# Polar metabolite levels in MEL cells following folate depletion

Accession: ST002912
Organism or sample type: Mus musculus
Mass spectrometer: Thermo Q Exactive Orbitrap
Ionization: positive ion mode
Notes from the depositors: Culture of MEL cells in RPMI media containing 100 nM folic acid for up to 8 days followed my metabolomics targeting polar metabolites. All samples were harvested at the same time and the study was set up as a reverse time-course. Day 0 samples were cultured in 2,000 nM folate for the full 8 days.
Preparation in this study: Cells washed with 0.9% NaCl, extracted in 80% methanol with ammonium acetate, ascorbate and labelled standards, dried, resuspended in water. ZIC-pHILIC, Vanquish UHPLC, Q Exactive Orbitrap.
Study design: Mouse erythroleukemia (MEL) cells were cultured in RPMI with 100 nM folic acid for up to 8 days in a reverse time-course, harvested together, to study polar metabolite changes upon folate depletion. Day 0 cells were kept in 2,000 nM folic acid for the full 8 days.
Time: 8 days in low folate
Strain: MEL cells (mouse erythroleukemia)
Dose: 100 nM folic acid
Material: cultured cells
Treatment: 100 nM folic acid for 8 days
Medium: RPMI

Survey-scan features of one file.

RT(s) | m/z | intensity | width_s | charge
446 | 358.222 | 7.8e4 | 7 | -
447 | 506.347 | 2.2e5 | 14 | 1
449 | 307.113 | 5.4e5 | 27 | 1
449 | 219.019 | 5.3e5 | 18 | -
449 | 121.087 | 5.1e5 | 16 | -
449 | 228.087 | 2.9e5 | 16 | -
449 | 343.259 | 2.9e5 | 14 | 1
449 | 778.515 | 2.1e5 | 14 | -
449 | 257.124 | 1.7e5 | 14 | -
449 | 378.132 | 1.6e5 | 16 | 1
449 | 291.640 | 1.5e5 | 10 | -
449 | 540.446 | 1.3e5 | 7 | -
449 | 330.264 | 1.3e5 | 7 | -
449 | 281.174 | 1.2e5 | 7 | -
449 | 434.142 | 1.1e5 | 7 | -
449 | 284.099 | 1.1e5 | 11 | -
449 | 514.314 | 1.0e5 | 11 | 1
449 | 428.239 | 9.8e4 | 11 | -
449 | 307.121 | 9.1e4 | 7 | -
449 | 512.416 | 8.6e4 | 7 | -
449 | 352.321 | 8.1e4 | 25 | -
449 | 426.246 | 8.1e4 | 7 | -
449 | 347.156 | 7.5e4 | 9 | -
451 | 217.118 | 6.7e5 | 25 | -
451 | 194.102 | 5.2e5 | 16 | -
451 | 116.061 | 4.4e5 | 16 | -
451 | 354.202 | 3.6e5 | 23 | 1
451 | 453.405 | 2.6e5 | 11 | 1
451 | 174.998 | 2.6e5 | 152 | -
451 | 158.093 | 1.8e5 | 14 | -
451 | 140.126 | 1.7e5 | 28 | -
451 | 374.043 | 1.6e5 | 7 | -
451 | 359.254 | 1.5e5 | 7 | -
451 | 336.326 | 1.3e5 | 7 | -
451 | 706.536 | 1.3e5 | 16 | -
451 | 536.165 | 1.3e5 | 7 | -
451 | 254.175 | 1.2e5 | 7 | -
451 | 358.201 | 1.1e5 | 61 | -
451 | 304.150 | 1.0e5 | 21 | -
451 | 91.743 | 1.0e5 | 9 | -
451 | 364.342 | 1.0e5 | 7 | -
451 | 371.326 | 8.3e4 | 7 | -
451 | 338.134 | 7.5e4 | 7 | -
451 | 381.154 | 7.2e4 | 9 | -
453 | 194.118 | 3.9e5 | 246 | -
453 | 116.083 | 3.4e5 | 7 | -
453 | 746.605 | 1.7e5 | 28 | -
453 | 813.682 | 1.3e5 | 30 | -
453 | 96.081 | 1.2e5 | 25 | -
453 | 230.139 | 1.2e5 | 74 | -
453 | 409.269 | 1.0e5 | 9 | -
453 | 269.210 | 1.0e5 | 7 | -
453 | 498.281 | 9.7e4 | 7 | -
453 | 385.219 | 9.3e4 | 23 | -
453 | 432.238 | 9.1e4 | 16 | -
453 | 308.117 | 8.4e4 | 9 | -
453 | 424.362 | 7.8e4 | 9 | -
453 | 257.149 | 7.5e4 | 7 | -
453 | 326.196 | 7.3e4 | 7 | -
453 | 316.212 | 7.2e4 | 7 | -
453 | 374.180 | 6.6e4 | 9 | -
453 | 360.311 | 6.6e4 | 7 | -
453 | 416.373 | 6.5e4 | 7 | -
454 | 268.158 | 1.1e5 | 23 | -
454 | 281.113 | 6.2e4 | 9 | -
455 | 146.980 | 5.7e5 | 123 | -
455 | 154.044 | 4.3e5 | 224 | -
455 | 343.234 | 3.6e5 | 16 | -
455 | 404.148 | 2.8e5 | 18 | 1
455 | 186.196 | 1.5e5 | 71 | -
455 | 417.040 | 1.4e5 | 58 | -
455 | 428.275 | 1.4e5 | 66 | -
455 | 126.055 | 1.2e5 | 41 | -
455 | 255.008 | 1.2e5 | 52 | -
455 | 168.065 | 1.2e5 | 25 | -
455 | 360.977 | 1.1e5 | 6 | -
455 | 259.238 | 1.1e5 | 8 | -
455 | 100.112 | 9.5e4 | 14 | -
455 | 787.602 | 9.3e4 | 30 | -
455 | 349.160 | 9.3e4 | 13 | -
455 | 256.175 | 9.2e4 | 54 | -
455 | 457.111 | 9.0e4 | 7 | -
455 | 277.179 | 9.0e4 | 7 | -
455 | 281.174 | 8.9e4 | 7 | -
455 | 251.981 | 8.7e4 | 10 | -
455 | 423.162 | 7.8e4 | 31 | -
455 | 310.176 | 7.8e4 | 7 | -
455 | 512.415 | 7.5e4 | 7 | -
455 | 284.205 | 6.7e4 | 7 | -
455 | 448.991 | 6.5e4 | 7 | -
455 | 356.279 | 6.5e4 | 11 | -
455 | 354.124 | 6.5e4 | 7 | -
455 | 416.049 | 6.3e4 | 7 | -
455 | 266.091 | 6.0e4 | 7 | -
455 | 390.203 | 5.7e4 | 7 | -
455 | 340.258 | 5.6e4 | 7 | -
455 | 304.175 | 5.5e4 | 7 | -
455 | 343.187 | 5.5e4 | 7 | -
455 | 343.295 | 5.5e4 | 9 | -
455 | 314.196 | 5.4e4 | 7 | -
458 | 231.170 | 2.3e5 | 14 | -
458 | 97.991 | 2.0e5 | 58 | -
458 | 226.045 | 1.5e5 | 14 | -
458 | 121.065 | 1.2e5 | 11 | -
458 | 143.081 | 1.1e5 | 16 | -
458 | 150.112 | 1.1e5 | 64 | -
458 | 227.175 | 9.5e4 | 64 | -
458 | 98.096 | 9.0e4 | 23 | -
458 | 191.111 | 8.4e4 | 23 | -
458 | 120.065 | 7.3e4 | 28 | -
458 | 326.071 | 6.1e4 | 7 | -
458 | 297.144 | 6.0e4 | 5 | -
458 | 388.254 | 5.7e4 | 9 | -
458 | 302.232 | 5.5e4 | 7 | -
459 | 288.203 | 9.1e4 | 14 | -
460 | 119.049 | 6.9e5 | 14 | -
460 | 147.044 | 6.9e5 | 16 | -
460 | 422.159 | 4.7e5 | 30 | -
460 | 263.076 | 3.4e5 | 18 | 1
460 | 268.085 | 3.2e5 | 15 | 1
460 | 156.074 | 2.3e5 | 16 | -
460 | 127.076 | 2.1e5 | 14 | -
460 | 333.169 | 2.1e5 | 10 | -
460 | 142.096 | 1.6e5 | 14 | -
460 | 144.096 | 1.4e5 | 11 | -
460 | 183.078 | 1.4e5 | 11 | -
460 | 313.143 | 1.4e5 | 67 | -
460 | 372.238 | 1.3e5 | 67 | 1
460 | 194.113 | 1.3e5 | 11 | -
460 | 444.140 | 1.3e5 | 11 | -
460 | 252.144 | 1.3e5 | 31 | -
460 | 331.161 | 1.3e5 | 14 | -
460 | 183.149 | 1.2e5 | 44 | -
460 | 663.453 | 1.0e5 | 28 | -
460 | 116.107 | 9.8e4 | 62 | -
460 | 277.199 | 9.7e4 | 66 | -
460 | 285.181 | 9.1e4 | 7 | -
460 | 274.257 | 8.6e4 | 50 | -
460 | 311.149 | 8.3e4 | 11 | -
460 | 261.054 | 7.9e4 | 9 | -
460 | 286.212 | 7.7e4 | 28 | -
460 | 170.081 | 7.6e4 | 11 | -
460 | 238.180 | 6.9e4 | 55 | -
460 | 261.121 | 6.8e4 | 7 | -
460 | 384.188 | 6.6e4 | 14 | -
460 | 437.345 | 6.5e4 | 55 | -
460 | 311.185 | 6.3e4 | 37 | -
460 | 310.310 | 6.3e4 | 7 | -
460 | 282.221 | 6.2e4 | 9 | -
460 | 306.300 | 5.7e4 | 9 | -
460 | 308.043 | 5.6e4 | 11 | -
460 | 348.140 | 5.6e4 | 9 | -
460 | 297.169 | 5.5e4 | 7 | -
462 | 130.068 | 3.7e5 | 16 | -
462 | 173.081 | 2.0e5 | 14 | -
462 | 171.075 | 2.0e5 | 16 | -
462 | 403.171 | 1.7e5 | 13 | 1
462 | 204.063 | 1.6e5 | 11 | -
462 | 170.092 | 1.3e5 | 14 | -
462 | 260.053 | 1.3e5 | 8 | -
462 | 114.111 | 1.3e5 | 55 | -
462 | 101.107 | 8.2e4 | 11 | -
462 | 182.147 | 8.0e4 | 9 | -
462 | 228.232 | 7.1e4 | 62 | -
462 | 432.387 | 6.7e4 | 64 | -
462 | 263.146 | 5.9e4 | 5 | -
462 | 373.182 | 5.5e4 | 7 | -
463 | 364.117 | 1.6e5 | 11 | -
465 | 263.123 | 2.7e5 | 14 | -
465 | 822.560 | 1.9e5 | 18 | -
465 | 822.434 | 1.7e5 | 25 | -
465 | 189.087 | 1.3e5 | 16 | -
465 | 308.134 | 9.4e4 | 23 | -
465 | 237.196 | 8.8e4 | 62 | -
465 | 413.198 | 8.7e4 | 11 | -
465 | 316.284 | 8.0e4 | 64 | -
465 | 160.181 | 7.9e4 | 16 | -
465 | 464.373 | 7.5e4 | 60 | -
465 | 247.166 | 7.2e4 | 55 | -
465 | 373.124 | 6.9e4 | 11 | -
465 | 286.117 | 6.9e4 | 56 | -
465 | 457.191 | 6.7e4 | 21 | -
465 | 233.915 | 6.5e4 | 44 | -
465 | 356.243 | 6.3e4 | 69 | -
465 | 328.223 | 5.8e4 | 55 | -
465 | 142.086 | 5.4e4 | 16 | -
467 | 128.107 | 3.9e5 | 80 | -
467 | 324.217 | 1.3e5 | 61 | -
467 | 149.013 | 1.2e5 | 35 | -
467 | 217.191 | 1.1e5 | 60 | -
467 | 940.067 | 1.1e5 | 14 | -
467 | 242.077 | 1.0e5 | 12 | -
467 | 647.458 | 9.7e4 | 55 | -
467 | 212.164 | 9.6e4 | 51 | -
467 | 170.117 | 7.3e4 | 9 | -
467 | 290.123 | 7.0e4 | 34 | -
467 | 160.097 | 6.8e4 | 14 | -
467 | 367.150 | 6.5e4 | 16 | -
467 | 180.102 | 5.7e4 | 51 | -
469 | 235.129 | 3.4e5 | 16 | -
